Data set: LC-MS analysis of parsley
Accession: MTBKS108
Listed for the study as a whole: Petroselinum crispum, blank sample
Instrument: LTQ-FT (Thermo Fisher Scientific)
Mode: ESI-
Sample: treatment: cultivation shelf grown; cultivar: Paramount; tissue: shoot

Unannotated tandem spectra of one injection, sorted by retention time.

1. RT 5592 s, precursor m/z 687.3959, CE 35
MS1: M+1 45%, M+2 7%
m/z (Th) = 641.823, 581.179, 642.486, 670.203, 252.315, 627.097, 408.073, 433.327, 251.292, 679.040, 487.322, 575.877, 389.207, 358.184
int = 1000, 672, 404, 193, 158, 91, 90, 67, 65, 61, 52, 51, 43, 40

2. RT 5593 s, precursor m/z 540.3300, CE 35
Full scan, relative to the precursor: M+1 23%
m/z (Th) = 480.359
int = 1000

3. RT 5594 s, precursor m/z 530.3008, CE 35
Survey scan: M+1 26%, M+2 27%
m/z (Th) = 480.396, 494.122, 479.430, 512.346, 515.276, 434.400, 301.712, 168.973, 282.988, 492.336, 420.265, 306.086, 204.968, 464.077
int = 1000, 84, 65, 60, 55, 47, 43, 27, 21, 21, 13, 13, 12, 11

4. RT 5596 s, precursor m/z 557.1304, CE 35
m/z (Th) = 513.169, 480.451, 512.526, 539.408, 529.810, 511.045, 538.422, 284.925, 374.463, 513.818, 344.955, 427.352, 327.061, 495.225
int = 1000, 126, 42, 34, 26, 26, 26, 26, 25, 23, 21, 17, 16, 15

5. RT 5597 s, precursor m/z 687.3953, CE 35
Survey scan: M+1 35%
m/z (Th) = 642.401, 581.111, 641.531, 670.379, 251.173, 476.556, 624.544, 429.774, 671.478, 557.199, 470.145, 488.345, 626.639, 606.331
int = 1000, 913, 759, 128, 93, 70, 70, 67, 65, 61, 61, 55, 52, 46

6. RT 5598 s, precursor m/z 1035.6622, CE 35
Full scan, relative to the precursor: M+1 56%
m/z (Th) = 1017.161, 1024.339, 426.291, 705.338, 1003.742, 714.014, 800.223, 480.273, 704.574, 973.497, 921.314, 991.444
int = 1000, 457, 342, 269, 260, 224, 218, 212, 211, 172, 167, 167

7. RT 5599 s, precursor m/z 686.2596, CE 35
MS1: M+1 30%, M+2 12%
m/z (Th) = 640.663, 642.008, 423.251, 450.368, 625.900, 667.797, 604.810, 449.296, 668.633, 277.324, 405.456, 639.835, 605.700, 513.356
int = 1000, 473, 465, 458, 448, 388, 320, 309, 299, 266, 264, 198, 185, 170

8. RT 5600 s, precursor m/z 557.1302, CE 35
m/z (Th) = 513.237, 480.405, 217.941, 539.237, 521.222, 493.103, 506.516, 494.169, 496.602, 538.632, 495.470, 269.747, 477.446, 282.980
int = 1000, 327, 72, 62, 62, 47, 43, 41, 34, 33, 33, 31, 28, 27

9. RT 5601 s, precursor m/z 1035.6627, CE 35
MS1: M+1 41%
m/z (Th) = 927.431, 973.504, 705.392, 703.589, 704.718, 1003.088, 851.627
int = 1000, 745, 687, 423, 268, 211, 120

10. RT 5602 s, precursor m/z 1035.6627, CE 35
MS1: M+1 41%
m/z (Th) = 1011.899, 823.905, 992.479, 945.532, 944.630, 1006.413, 989.616, 596.398, 704.883, 705.949
int = 1000, 637, 283, 274, 218, 204, 189, 144, 135, 86

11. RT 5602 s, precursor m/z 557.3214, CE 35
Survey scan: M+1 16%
m/z (Th) = 513.234, 480.499, 471.298, 293.134, 383.428, 209.240, 403.156, 548.966, 540.407, 409.352, 522.252, 497.484, 287.148, 488.129
int = 1000, 661, 117, 104, 80, 75, 68, 66, 62, 47, 44, 38, 38, 35

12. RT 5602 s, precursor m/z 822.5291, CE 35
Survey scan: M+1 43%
m/z (Th) = 762.542, 804.848, 576.173, 778.618, 732.714, 331.252, 786.569, 777.106, 492.331, 810.786, 700.604, 818.463, 724.277, 601.359
int = 1000, 76, 62, 40, 36, 29, 25, 25, 23, 22, 20, 16, 16, 15

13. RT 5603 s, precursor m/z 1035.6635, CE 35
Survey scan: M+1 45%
m/z (Th) = 571.438, 641.387, 859.537, 471.875, 705.989, 1017.586, 892.082, 948.293, 989.356, 751.687, 999.805, 967.749, 540.684
int = 1000, 857, 816, 433, 423, 351, 345, 324, 286, 197, 172, 170, 160

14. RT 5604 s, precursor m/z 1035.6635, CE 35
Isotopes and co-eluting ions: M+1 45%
m/z (Th) = 990.451, 996.882, 708.554, 1022.530, 727.303
int = 1000, 765, 733, 541, 175

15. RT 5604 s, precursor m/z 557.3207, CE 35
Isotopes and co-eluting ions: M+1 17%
m/z (Th) = 513.232, 480.247, 539.600, 459.117, 497.016, 555.469, 365.202, 248.225, 288.261, 538.180, 484.158, 287.182, 457.828, 415.262
int = 1000, 382, 99, 80, 60, 52, 49, 45, 42, 40, 39, 37, 34, 32

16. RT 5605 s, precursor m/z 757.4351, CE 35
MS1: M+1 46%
m/z (Th) = 679.408, 739.221, 710.574, 678.807, 521.499, 505.403, 481.466, 713.212, 631.467, 704.997, 703.933, 501.529, 669.305, 577.092
int = 1000, 492, 328, 295, 259, 250, 214, 212, 212, 204, 193, 151, 140, 125

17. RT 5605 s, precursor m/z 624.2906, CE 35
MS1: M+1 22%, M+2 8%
m/z (Th) = 540.256, 606.475, 580.399, 331.295, 605.671, 475.731, 311.372, 570.094, 373.285, 312.317, 419.442, 354.898, 356.859, 579.619
int = 1000, 282, 238, 217, 181, 173, 169, 161, 141, 138, 112, 100, 96, 92

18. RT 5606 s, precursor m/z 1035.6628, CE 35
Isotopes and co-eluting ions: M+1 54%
m/z (Th) = 929.155, 1018.835, 974.378, 1004.082, 787.003, 406.467
int = 1000, 949, 834, 706, 278, 277

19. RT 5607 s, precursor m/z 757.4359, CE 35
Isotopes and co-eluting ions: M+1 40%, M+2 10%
m/z (Th) = 679.347, 739.282, 716.755, 427.453, 431.407, 564.211, 711.120, 501.403, 419.171, 585.335, 487.419, 505.164, 479.177, 521.525
int = 1000, 279, 176, 146, 143, 140, 139, 126, 125, 122, 120, 113, 103, 101

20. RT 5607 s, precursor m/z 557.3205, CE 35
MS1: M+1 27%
m/z (Th) = 513.279, 480.314, 539.609, 495.339, 254.921, 285.043, 465.508, 529.438, 459.824, 499.081, 371.073, 295.038, 272.186, 305.239
int = 1000, 857, 104, 89, 67, 64, 59, 55, 49, 48, 46, 45, 44, 38

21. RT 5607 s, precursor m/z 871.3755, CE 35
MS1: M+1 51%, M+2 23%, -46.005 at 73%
m/z (Th) = 852.684, 853.553, 540.912, 838.304, 497.689, 835.314, 397.256, 337.315, 486.439, 751.386, 473.428, 817.629, 799.996, 552.424
int = 1000, 944, 686, 658, 402, 396, 373, 340, 311, 300, 284, 233, 217, 213

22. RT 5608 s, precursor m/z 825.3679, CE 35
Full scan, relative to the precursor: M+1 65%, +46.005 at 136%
m/z (Th) = 269.069, 693.475, 563.204, 545.176, 443.040, 764.457, 675.445, 480.397, 311.234, 267.882, 778.285, 807.507, 431.341, 789.648
int = 1000, 488, 390, 83, 73, 68, 67, 58, 57, 52, 50, 30, 23, 18

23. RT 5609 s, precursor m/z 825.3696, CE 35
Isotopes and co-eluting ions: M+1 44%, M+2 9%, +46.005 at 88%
m/z (Th) = 269.091, 563.168, 693.490, 545.225, 443.214, 764.479, 311.299, 675.469, 401.314, 431.194, 779.085, 807.899, 597.261, 736.921
int = 1000, 494, 343, 175, 73, 47, 33, 31, 29, 22, 22, 20, 19, 19

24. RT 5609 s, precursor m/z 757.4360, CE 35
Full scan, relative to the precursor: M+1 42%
m/z (Th) = 679.369, 673.294, 521.406, 702.941, 501.347, 739.294, 728.052, 721.760, 713.797, 385.188, 361.443, 718.974, 518.710, 697.436
int = 1000, 693, 673, 412, 366, 361, 226, 202, 186, 183, 182, 166, 148, 141

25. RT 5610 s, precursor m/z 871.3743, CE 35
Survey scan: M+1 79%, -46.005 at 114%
m/z (Th) = 677.580, 853.724, 541.395, 559.751, 343.328, 816.638, 621.674, 498.729, 585.318, 781.621, 825.713, 363.258, 545.044, 824.409
int = 1000, 571, 527, 473, 422, 404, 382, 363, 323, 309, 309, 306, 296, 294

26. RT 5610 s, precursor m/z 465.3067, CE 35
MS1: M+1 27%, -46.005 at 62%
m/z (Th) = 419.129, 447.426, 448.482, 403.413, 418.480, 449.426, 405.343, 329.366, 446.361
int = 1000, 106, 60, 56, 48, 34, 19, 14, 11

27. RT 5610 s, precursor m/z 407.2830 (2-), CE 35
m/z (Th) = 389.356, 343.402, 329.354, 360.951
int = 1000, 91, 29, 16

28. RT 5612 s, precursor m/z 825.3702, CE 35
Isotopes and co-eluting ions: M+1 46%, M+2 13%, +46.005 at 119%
m/z (Th) = 269.034, 693.591, 563.245, 545.254, 764.597, 675.510, 268.099, 311.099, 789.512, 443.198, 807.512, 780.732, 692.961, 329.330
int = 1000, 494, 299, 160, 103, 58, 56, 53, 49, 48, 37, 29, 26, 24

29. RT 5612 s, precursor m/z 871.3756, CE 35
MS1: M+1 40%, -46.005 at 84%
m/z (Th) = 849.596, 824.568, 827.407, 713.932, 787.232, 724.802, 608.078, 647.929, 446.346, 585.284, 563.478, 749.272, 683.903, 829.499
int = 1000, 635, 539, 342, 275, 230, 204, 202, 155, 93, 87, 85, 82, 59

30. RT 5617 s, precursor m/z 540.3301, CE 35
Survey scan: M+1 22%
m/z (Th) = 480.360
int = 1000
